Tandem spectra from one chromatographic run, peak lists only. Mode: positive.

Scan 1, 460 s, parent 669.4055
large, > 50 %	669.4049
small, ≤ 15 %	311.2830 283.2504 452.3510 451.3496 667.3885

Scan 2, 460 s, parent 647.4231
large, > 50 %	647.4224 535.2946 591.3590 479.2310
medium, 15–50 %	592.3627 536.2978 480.2349 423.1666
small, ≤ 15 %	593.3649 537.3017

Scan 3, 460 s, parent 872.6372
large, > 50 %	872.6367
small, ≤ 15 %	602.3750 262.1282 362.1851 632.4525 475.2731 745.5358 593.2757 248.1119 603.3787

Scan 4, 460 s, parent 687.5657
large, > 50 %	687.5655
medium, 15–50 %	360.2431 574.4793
small, ≤ 15 %	647.4228 575.4823 473.3300 591.3588 685.4358 535.2963 361.2440

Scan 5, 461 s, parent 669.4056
large, > 50 %	669.4052
small, ≤ 15 %	283.2516 311.2843 452.3505

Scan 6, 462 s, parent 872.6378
large, > 50 %	872.6371
small, ≤ 15 %	602.3780 262.1278 362.1871 475.2752 632.4477 870.6594 593.2758 248.1109 745.5347

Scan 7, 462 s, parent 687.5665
large, > 50 %	687.5654
medium, 15–50 %	360.2433 647.4221 574.4806
small, ≤ 15 %	591.3575 685.4358 535.2966 473.3306 575.4836 479.2301

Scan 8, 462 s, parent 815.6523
large, > 50 %	815.6505
medium, 15–50 %	473.3314 813.6360
small, ≤ 15 %	474.3358 360.2430 491.3434 505.3578 335.2208 166.0765 361.2464

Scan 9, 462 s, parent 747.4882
large, > 50 %	101.0417
medium, 15–50 %	745.4618
small, ≤ 15 %	744.5970 745.5983 102.0443 102.0985 479.3809 451.3493 647.4244 360.2427

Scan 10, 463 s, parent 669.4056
large, > 50 %	669.4049
small, ≤ 15 %	283.2509

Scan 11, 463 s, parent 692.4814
large, > 50 %	647.4222 591.3596 535.2958
medium, 15–50 %	648.4268 690.6160 689.6212 592.3614 479.2315 536.2993 689.5817

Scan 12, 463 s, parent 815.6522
large, > 50 %	815.6516
medium, 15–50 %	473.3318
small, ≤ 15 %	813.6388 474.3351 360.2436 505.3604 491.3429 335.2204 222.1293 166.0781

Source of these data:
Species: Moorena bouillonii
MS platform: impact HD
Sample: shrimp association: shrimp; extract: dichloromethane-methanol (2:1); setting: Paracel Islands; material: cyanobacterial biomass; latitude and longitude as deposited: 16.85 N, 112.35 E
Project: Moorena bouillonii extracts
Keywords: Cyanobacterium, Moorena bouillonii
Repository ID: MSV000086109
